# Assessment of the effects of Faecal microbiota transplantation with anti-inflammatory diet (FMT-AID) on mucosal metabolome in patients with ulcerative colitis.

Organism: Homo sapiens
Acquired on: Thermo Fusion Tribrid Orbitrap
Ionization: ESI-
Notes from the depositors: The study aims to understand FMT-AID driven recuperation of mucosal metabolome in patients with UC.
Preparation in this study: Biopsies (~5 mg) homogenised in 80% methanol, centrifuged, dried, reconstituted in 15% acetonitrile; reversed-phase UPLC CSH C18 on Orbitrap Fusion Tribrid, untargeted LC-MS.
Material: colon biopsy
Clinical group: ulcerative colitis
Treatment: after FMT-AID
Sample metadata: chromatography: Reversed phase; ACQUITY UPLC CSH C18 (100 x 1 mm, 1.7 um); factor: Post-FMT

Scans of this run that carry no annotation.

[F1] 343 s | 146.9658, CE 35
#m/z, I(rel)
61.988, 100
102.932, 3
59.014, 2
101.024, 2
85.959, 1
77.876, 1
53.072, 1

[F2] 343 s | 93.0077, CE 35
#m/z, I(rel)
80.019, 100
81.807, 100
86.812, 96
84.315, 92
52.409, 89
65.811, 88
69.088, 84
62.007, 84
59.272, 83
51.671, 80

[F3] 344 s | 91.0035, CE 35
#m/z, I(rel)
59.404, 100
75.582, 98
72.912, 94
56.202, 91
56.415, 80
62.593, 77
66.900, 76
52.256, 75

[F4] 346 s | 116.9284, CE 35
#m/z, I(rel)
99.925, 100
116.928, 84
73.029, 6
71.050, 2
59.014, 2
100.926, 1

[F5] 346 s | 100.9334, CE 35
#m/z, I(rel)
100.933, 100
83.931, 69
70.974, 48
73.102, 46
57.034, 45

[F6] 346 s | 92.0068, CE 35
#m/z, I(rel)
58.234, 100
86.523, 86
61.536, 80
59.491, 78
58.583, 78
55.483, 73

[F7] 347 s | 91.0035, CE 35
#m/z, I(rel)
77.979, 100
53.848, 100
80.947, 94
52.416, 82

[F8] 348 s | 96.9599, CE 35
#m/z, I(rel)
96.960, 100
79.957, 47
78.959, 24
64.045, 1

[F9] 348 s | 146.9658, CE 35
#m/z, I(rel)
61.988, 100
102.932, 3
100.933, 2
59.014, 2
77.949, 1
72.058, 1
86.048, 1

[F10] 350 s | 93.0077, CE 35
#m/z, I(rel)
58.575, 100
51.732, 96
66.092, 94
74.382, 87
64.695, 86

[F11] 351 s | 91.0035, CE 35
#m/z, I(rel)
56.168, 100
65.583, 100
63.891, 96
79.327, 96
58.078, 93
52.946, 86
56.822, 81

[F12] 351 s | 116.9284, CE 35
#m/z, I(rel)
99.925, 100
116.928, 84
73.029, 6
59.014, 1
100.926, 1

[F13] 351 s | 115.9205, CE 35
#m/z, I(rel)
99.926, 100
115.920, 76
97.931, 6
98.025, 6
88.043, 4

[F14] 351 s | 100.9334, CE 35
#m/z, I(rel)
100.933, 100
57.034, 56
56.067, 40

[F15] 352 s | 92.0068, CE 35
#m/z, I(rel)
52.348, 100
70.945, 81
73.565, 78
76.071, 72
80.631, 72
55.571, 70

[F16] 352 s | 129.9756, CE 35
#m/z, I(rel)
61.988, 100
88.040, 8
100.933, 3
95.132, 2
92.948, 2

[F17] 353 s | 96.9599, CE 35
#m/z, I(rel)
96.960, 100
79.957, 46
78.959, 22
53.040, 1

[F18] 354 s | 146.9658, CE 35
#m/z, I(rel)
61.988, 100
102.932, 3
101.024, 2
102.938, 1
107.902, 1

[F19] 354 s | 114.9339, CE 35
#m/z, I(rel)
97.931, 100
114.934, 74
89.964, 20
77.101, 15

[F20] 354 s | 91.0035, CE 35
#m/z, I(rel)
69.430, 100
53.112, 88
78.554, 86

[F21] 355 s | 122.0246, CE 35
#m/z, I(rel)
122.025, 100
94.030, 98
61.988, 66
92.026, 64
66.035, 34
114.122, 27

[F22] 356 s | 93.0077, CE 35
#m/z, I(rel)
54.730, 100
74.730, 83
81.651, 82
85.870, 73
54.807, 73
63.631, 71
64.622, 71
59.400, 71
55.334, 69
58.816, 68
51.043, 66

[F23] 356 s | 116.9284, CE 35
#m/z, I(rel)
99.926, 100
116.928, 81
73.029, 7
59.014, 2
71.050, 2
100.926, 1

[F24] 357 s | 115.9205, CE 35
#m/z, I(rel)
99.926, 100
115.920, 87
97.931, 7
114.136, 5

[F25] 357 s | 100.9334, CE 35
#m/z, I(rel)
100.933, 100
83.931, 82
70.224, 62
67.874, 56
88.304, 54

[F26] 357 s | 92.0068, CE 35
#m/z, I(rel)
90.002, 100
64.414, 98
89.839, 86
78.782, 86
66.147, 86
55.083, 82

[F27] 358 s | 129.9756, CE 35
#m/z, I(rel)
61.988, 100
88.040, 7
100.933, 4
127.995, 2
79.970, 2

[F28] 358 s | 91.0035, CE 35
#m/z, I(rel)
56.176, 100
53.736, 99
80.527, 99
85.466, 97
72.093, 96
60.278, 88

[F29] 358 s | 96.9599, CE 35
#m/z, I(rel)
96.960, 100
79.957, 48
78.959, 22

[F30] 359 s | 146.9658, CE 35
#m/z, I(rel)
61.988, 100
102.932, 4
81.872, 1
83.050, 1
67.884, 1
70.092, 1

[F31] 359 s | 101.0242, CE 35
#m/z, I(rel)
53.931, 100
78.970, 97
85.981, 97
98.037, 90
51.937, 87

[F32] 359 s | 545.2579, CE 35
#m/z, I(rel)
130.062, 100
545.257, 82
527.248, 77
74.024, 67
120.843, 51
489.357, 48
72.935, 47
479.418, 47
150.893, 45
382.734, 44
170.885, 44
120.152, 42
162.094, 41
95.952, 40
166.087, 40

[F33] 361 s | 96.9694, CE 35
#m/z, I(rel)
79.957, 100
78.959, 44

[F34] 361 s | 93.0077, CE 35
#m/z, I(rel)
54.513, 100
64.411, 85
59.799, 83
58.065, 82
55.700, 80
52.872, 77
55.367, 76
75.379, 74
63.507, 73

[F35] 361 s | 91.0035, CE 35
#m/z, I(rel)
85.104, 100
71.395, 92
59.353, 84
71.742, 81
56.221, 79

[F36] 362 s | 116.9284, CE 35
#m/z, I(rel)
99.925, 100
116.928, 79
73.029, 5
59.014, 1

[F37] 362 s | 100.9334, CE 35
#m/z, I(rel)
100.933, 100
57.034, 49
56.614, 39
61.512, 34
96.922, 34
67.700, 33
51.801, 32
60.726, 31
62.855, 31

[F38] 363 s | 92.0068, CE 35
#m/z, I(rel)
81.450, 100
84.742, 93
56.783, 88
63.983, 82
60.095, 80

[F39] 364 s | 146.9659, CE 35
#m/z, I(rel)
61.988, 100
101.024, 2
102.932, 2
143.879, 2
58.950, 2
83.953, 1

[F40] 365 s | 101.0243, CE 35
#m/z, I(rel)
51.232, 100
63.017, 91
68.207, 90
70.952, 86
